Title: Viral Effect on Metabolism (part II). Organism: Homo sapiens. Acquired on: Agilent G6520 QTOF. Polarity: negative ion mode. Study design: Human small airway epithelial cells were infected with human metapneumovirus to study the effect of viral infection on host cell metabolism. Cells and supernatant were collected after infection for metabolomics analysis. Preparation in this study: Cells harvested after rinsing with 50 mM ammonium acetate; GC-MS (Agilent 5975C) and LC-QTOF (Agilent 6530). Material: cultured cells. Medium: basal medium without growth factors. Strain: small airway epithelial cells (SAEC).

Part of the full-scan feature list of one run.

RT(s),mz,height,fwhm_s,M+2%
418,177.054,1.1e4,5,-
418,211.076,4.2e3,5,-
418,205.066,3.7e3,5,-
418,136.948,3.2e3,5,-
421,255.233,5.8e4,231,-
421,283.264,3.5e4,208,-
421,982.992,3.0e4,84,4
421,1033.987,2.6e4,3,-
421,966.000,2.4e4,142,-
421,193.054,1.8e4,246,-
421,996.010,1.2e4,66,-
421,59.015,9.1e3,342,-
421,955.971,6.4e3,50,36
421,940.002,6.1e3,6,-
421,253.217,5.7e3,152,-
421,281.248,5.5e3,182,-
421,269.247,2.9e3,131,-
421,325.185,2.9e3,167,-
421,115.076,2.7e3,10,-
422,119.035,7.6e4,315,-
422,221.033,2.6e3,7,-
424,61.989,3.0e3,106,-
425,205.054,3.6e3,515,-
425,263.045,2.9e3,12,-
427,205.055,3.2e3,10,-
428,271.027,3.0e3,25,-
430,249.030,9.7e3,25,-
430,286.102,4.9e3,202,-
431,267.146,2.8e3,37,-
432,275.104,3.1e3,18,-
434,225.080,5.4e3,199,-
435,221.030,2.9e3,51,-
435,199.170,2.6e3,210,-
437,265.148,3.5e4,227,-
438,705.991,5.4e3,1468,-
439,242.177,1.1e4,16,-
439,209.069,7.7e3,233,-
439,171.139,4.9e3,260,-
439,967.999,3.9e3,119,-
440,266.151,5.6e3,200,-
441,263.043,3.3e3,32,-
450,177.043,1.1e4,524,-
452,285.047,9.4e3,550,-
452,230.992,3.2e3,19,-
453,208.072,1.9e4,259,-
453,293.179,1.2e4,219,-
453,211.065,4.4e3,224,-
453,262.075,2.6e3,514,-
453,194.056,2.6e3,74,-
454,143.108,3.4e3,262,-
455,253.073,8.2e3,238,-
459,880.022,6.5e3,1468,-
460,351.094,4.1e3,116,-
461,280.986,2.7e3,52,-
463,275.106,3.5e3,505,-
468,230.990,3.5e3,16,-
470,291.102,2.7e3,52,-
471,157.123,5.4e3,305,-
472,121.029,4.4e3,20,-
479,280.986,3.1e3,23,-
488,271.084,6.3e3,216,-
490,249.028,9.2e3,18,-
490,130.994,3.2e3,276,-
490,330.983,2.9e3,50,-
494,271.027,2.8e3,31,-
500,280.984,3.0e3,16,-
503,248.048,2.7e3,43,-
505,230.990,4.0e3,87,-
507,255.026,2.6e3,88,-
509,263.043,2.9e3,45,-
510,294.182,2.6e3,110,-
520,271.028,2.8e3,66,-
525,263.046,2.7e3,15,-
527,280.986,3.1e3,102,-
529,327.017,2.7e3,73,-
531,247.047,2.4e4,274,-
531,233.002,3.5e3,55,-
532,274.053,5.5e3,339,-
532,261.057,4.4e3,137,-
532,345.090,3.6e3,356,-
532,263.048,2.9e3,9,-
533,339.034,4.6e3,194,-
533,248.047,3.2e3,39,-
534,249.032,1.2e4,38,-
534,280.989,2.6e3,10,-
535,248.973,1.6e4,357,-
537,325.021,5.5e3,359,-
540,249.032,9.9e3,222,-
544,980.017,3.2e5,1469,-
550,180.992,3.4e3,220,-
561,263.044,2.8e3,14,-
567,255.027,2.8e3,37,-
568,230.989,3.4e3,11,-
584,194.940,2.9e3,164,-
593,230.990,3.3e3,50,-
597,233.046,1.2e4,306,-
602,255.027,3.6e3,124,-
621,257.047,3.2e3,151,-
631,176.984,4.1e3,149,-
637,192.070,2.8e3,445,-
638,141.017,1.4e4,208,-
639,116.963,5.2e3,175,-
643,122.968,4.0e3,151,-
646,248.050,2.6e3,18,-
658,188.940,3.8e3,101,-
667,180.992,2.6e3,109,-
673,489.290,2.9e3,64,-
676,204.914,2.9e3,150,-
682,418.248,2.7e3,9,-
684,271.026,2.7e3,130,-
700,472.251,2.8e3,50,-
704,489.291,3.4e3,6,-
707,463.292,2.8e3,7,-
712,470.255,3.5e3,300,-
718,517.285,3.3e3,210,-
726,663.354,2.7e3,77,-
732,472.252,2.8e3,33,-
738,515.291,3.1e3,240,-
738,488.277,2.7e3,61,-
738,513.292,2.7e3,281,-
740,448.268,3.2e3,692,-
740,476.322,3.0e3,26,-
744,253.069,3.9e3,64,-
750,249.027,6.0e3,36,-
770,416.269,1.0e4,317,-
770,635.359,3.3e3,275,-
772,982.995,2.7e4,4,-
772,805.985,2.5e4,1468,-
772,955.974,6.1e3,4,-
772,1176.236,5.7e3,4,-
772,253.217,2.6e3,220,-
780,540.053,5.9e4,12,5
780,662.100,4.5e4,12,6
780,562.034,8.6e3,12,-
780,684.082,3.2e3,14,-
781,578.008,6.7e3,13,12
781,460.298,2.6e3,17,-
788,138.942,3.2e3,274,-
790,489.284,5.0e3,135,-
791,253.071,3.1e3,14,-
793,581.368,1.4e4,599,-
793,432.264,3.9e3,466,-
796,473.283,3.9e3,487,-
797,249.026,5.5e3,70,-
801,460.305,2.7e3,20,-
804,414.253,3.5e3,497,-
809,418.253,3.3e3,309,-
810,447.274,5.9e3,666,-
810,582.370,4.9e3,583,-
812,391.249,3.4e3,588,-
813,304.170,3.4e3,174,-
816,475.301,3.5e3,468,-
817,487.283,6.6e3,269,-
819,599.378,4.0e3,595,-
821,365.228,3.6e3,134,-
823,488.281,3.3e3,99,-
824,291.102,3.7e3,368,-
824,608.384,3.1e3,408,-
825,583.351,2.7e3,273,-
829,459.310,7.3e3,278,-
831,253.071,3.3e3,45,-
834,514.299,3.7e3,241,-
838,347.212,3.1e3,248,-
838,503.279,3.1e3,193,-
839,461.288,5.3e3,314,-
840,982.018,1.5e4,1468,-
840,460.305,2.8e3,114,-
845,304.171,3.2e3,134,-
847,463.290,4.2e3,198,-
848,202.055,4.7e3,402,-
848,220.066,3.2e3,516,-
851,351.095,2.8e3,182,-
853,488.283,2.8e3,31,-
859,417.269,3.5e3,294,-
864,249.023,5.0e3,20,-
865,515.292,2.6e3,63,-
873,463.292,3.9e3,42,-
875,488.285,2.6e3,71,-
879,609.357,2.9e3,356,-
887,253.071,3.7e3,79,-
887,325.020,3.5e3,151,-
888,253.021,1.0e4,429,-
897,249.024,4.4e3,74,-
899,196.995,4.7e3,156,-
902,390.254,8.7e3,560,-
902,247.048,6.2e3,39,-
903,463.298,4.1e3,7,-
904,418.253,2.7e3,104,-
905,365.228,3.6e3,139,-
906,132.998,2.7e3,228,-
907,435.286,5.8e3,612,-
907,450.311,3.3e3,194,-
912,388.969,2.6e3,19,-
915,232.925,5.9e3,143,-
918,388.971,2.7e3,14,-
919,329.030,1.6e4,12,-
924,271.030,3.4e3,237,-
927,463.294,3.8e3,228,-
929,174.958,3.5e3,178,-
930,247.051,4.6e3,21,-
933,238.979,9.7e3,18,-
933,173.080,2.6e3,24,-
935,130.994,5.9e3,23,-
936,71.015,3.8e3,11,-
936,187.098,2.9e3,14,-
937,117.020,1.5e4,9,-
938,133.015,8.9e4,10,1
938,115.004,1.9e4,11,-
941,147.031,2.7e3,19,-
943,188.983,1.1e4,13,-
947,229.013,1.0e4,11,-
949,264.041,3.0e3,11,-
951,265.043,4.3e4,11,-
951,698.122,4.8e3,11,-
951,138.982,2.7e3,18,-
952,259.023,2.7e4,12,-
952,289.034,1.9e4,11,5
952,96.970,4.9e3,15,-
952,391.571,3.8e3,13,-
952,249.027,3.1e3,11,-
954,806.125,4.6e3,13,-
955,784.149,4.8e4,13,8
956,171.067,3.0e3,12,-
958,118.943,3.6e3,10,-
961,664.116,3.5e3,11,-
967,253.072,2.9e3,87,-
970,489.285,2.8e3,37,-
974,346.055,4.4e3,10,-
976,249.017,3.1e3,12,-
981,165.020,9.0e5,18,1
981,121.030,7.3e5,18,1
981,77.041,4.8e4,18,-
981,353.027,6.5e3,9,-
981,202.976,4.4e3,12,-
982,187.001,9.6e3,13,-
1006,982.996,2.1e4,4,5
1006,955.973,4.6e3,4,-
1006,968.000,2.5e3,5,-
1008,249.019,3.2e3,16,-
1009,489.288,2.6e3,38,-
1011,194.940,2.7e3,61,-
1012,181.011,2.6e3,12,-
1021,489.288,2.7e3,37,-
1025,362.050,1.6e4,12,-
1026,423.275,2.6e3,134,-
1031,194.938,3.1e3,41,-
1031,194.906,2.6e3,12,-
1039,258.922,3.1e3,12,-
1043,461.288,3.8e3,374,-
1043,249.021,3.4e3,32,-
1047,476.335,5.7e3,575,-
1052,434.297,1.0e4,603,-
1053,365.229,3.2e3,323,-
1054,249.023,3.4e3,73,-
1060,253.071,3.5e3,24,-
1066,489.290,2.6e3,24,-
1067,275.018,1.6e4,12,-
1067,423.283,2.6e3,14,-
1069,194.940,2.7e3,25,-
1076,742.067,3.1e4,11,8
1076,620.018,8.6e3,12,9
1076,764.048,4.1e3,11,-
1076,309.506,2.8e3,11,-
1077,197.040,4.7e4,10,-
1077,116.026,5.3e3,10,-
1078,191.020,5.7e4,10,-
1078,780.024,2.6e3,13,19
1079,173.003,1.0e4,6,-
1090,206.969,4.4e3,11,-
1091,184.986,2.9e4,11,-
1098,247.051,3.7e3,154,-
1111,423.275,2.7e3,47,-
1122,489.281,2.8e3,25,-
1126,253.070,3.6e3,129,-
1128,441.040,1.3e4,11,-
1128,448.004,2.7e3,11,-
1129,426.021,3.9e4,11,3
1134,249.026,3.0e3,30,-
1142,463.293,3.1e3,65,-
1143,408.281,6.9e3,563,-
1150,450.314,3.6e3,376,-
1150,473.279,3.2e3,14,-
1150,364.238,3.1e3,513,-
1157,276.223,5.0e3,381,-
1163,473.282,3.4e3,78,-
1164,338.990,1.1e4,10,-
1169,247.049,3.3e3,9,-
1172,423.277,2.6e3,202,-
1175,489.283,2.7e3,116,-
1177,253.071,3.0e3,7,-
1179,808.117,3.3e4,11,12
1179,830.100,3.3e3,11,-
1180,403.556,3.1e4,11,-
1181,387.550,3.5e3,10,-
1182,776.106,3.8e3,11,-
1182,249.026,3.0e3,67,-
1184,318.262,5.1e3,424,-
1186,744.082,4.9e3,11,-
1198,463.296,2.6e3,7,-
1206,249.027,3.5e3,14,-
1211,249.023,3.0e3,11,-
1211,473.281,2.7e3,23,-
1216,463.289,2.7e3,18,-
1223,463.295,2.7e3,17,-
1229,253.070,4.1e3,56,-
1229,473.280,3.0e3,60,-
1239,505.987,1.6e4,11,-
1251,249.026,3.2e3,101,-
1259,253.069,3.9e3,31,-
1261,390.252,4.9e3,18,-
1263,982.996,1.7e4,5,-
1263,1176.235,4.3e3,5,-
1263,955.971,4.1e3,4,-
1263,463.292,2.6e3,40,-
1280,253.072,3.7e3,15,-
1284,249.024,3.0e3,9,-
1286,521.981,4.9e3,11,-
1316,249.028,3.2e3,21,-
1330,249.026,3.0e3,9,-
1340,210.917,3.7e3,198,-
1351,249.026,3.3e3,19,-
1388,132.936,3.1e3,471,-
1399,258.922,1.0e4,365,-
1402,257.926,3.1e3,208,-
1406,247.051,4.5e3,194,-
1406,325.020,2.6e3,206,-
1412,335.902,4.5e3,275,-
1428,174.957,1.2e4,423,-
1429,186.975,4.9e3,379,-
1431,210.918,4.2e3,105,-
1433,338.897,3.4e3,270,-
1436,120.037,3.3e3,801,-
1438,474.841,3.7e3,241,-
1439,286.912,3.6e3,273,-
1443,336.898,1.6e4,293,-
1454,271.078,2.6e3,28,-
1455,234.923,4.9e3,341,-
1457,337.898,4.5e3,287,-
1461,396.864,7.1e3,256,-
1461,137.937,2.7e3,361,-
1462,356.994,3.2e3,292,-
1465,208.935,2.9e3,267,-
1465,196.906,2.8e3,105,-
1466,247.051,4.5e3,64,-
1478,214.914,3.0e3,327,-
1479,232.925,3.3e4,347,-
1482,310.902,8.6e3,256,-
1484,390.964,2.8e3,229,-
1486,370.868,4.5e3,232,-
1495,194.940,5.7e3,405,-
1503,274.881,3.8e3,250,-
1515,312.987,5.7e3,306,-
1519,294.890,3.8e3,246,-
1526,247.050,4.5e3,65,-
1529,271.078,3.1e3,98,-
1533,345.014,4.1e3,293,-
1533,192.904,2.7e3,414,-
1547,116.962,3.7e3,502,-
1553,233.925,5.6e3,294,-
1557,292.891,1.9e4,268,-
1561,982.994,2.1e4,4,-
1561,1176.234,5.6e3,4,-
1561,955.971,5.3e3,4,-
1570,352.858,4.4e3,244,-
1573,293.891,4.5e3,257,-
1581,247.051,5.3e3,75,-
1584,249.027,3.6e3,230,-
1585,330.998,4.7e3,281,-
1588,271.078,2.9e3,25,-
1589,172.959,1.3e5,432,-
1589,173.958,1.5e4,394,-
1591,156.947,7.7e3,383,-
1595,154.948,8.0e4,433,-
1596,155.948,9.1e3,412,-
1599,136.937,2.2e4,427,-
1599,418.252,2.9e3,22,-
1601,271.032,9.9e3,250,-
1601,571.242,2.6e3,37,-
1603,196.996,5.5e3,376,-
1603,287.221,2.6e3,13,-
1604,285.048,1.7e4,573,-
1604,253.021,1.6e4,457,-
1606,448.268,4.5e3,151,-
1607,318.264,6.7e3,40,-
1608,608.385,3.9e3,104,-
1608,347.213,3.6e3,63,-
1608,286.049,3.3e3,506,-
1608,291.106,2.8e3,11,-
1609,476.336,8.8e3,46,-
1609,487.286,4.1e3,68,-
1609,418.255,3.7e3,51,-
1609,625.397,3.3e3,69,-
1609,301.237,3.2e3,37,-
1609,232.180,3.1e3,50,-
1609,261.129,2.8e3,155,-
1609,404.234,2.7e3,128,-
1610,275.222,4.3e4,46,-
1610,581.370,1.9e4,67,-
1610,449.292,1.0e4,63,-
1610,435.287,9.8e3,58,-
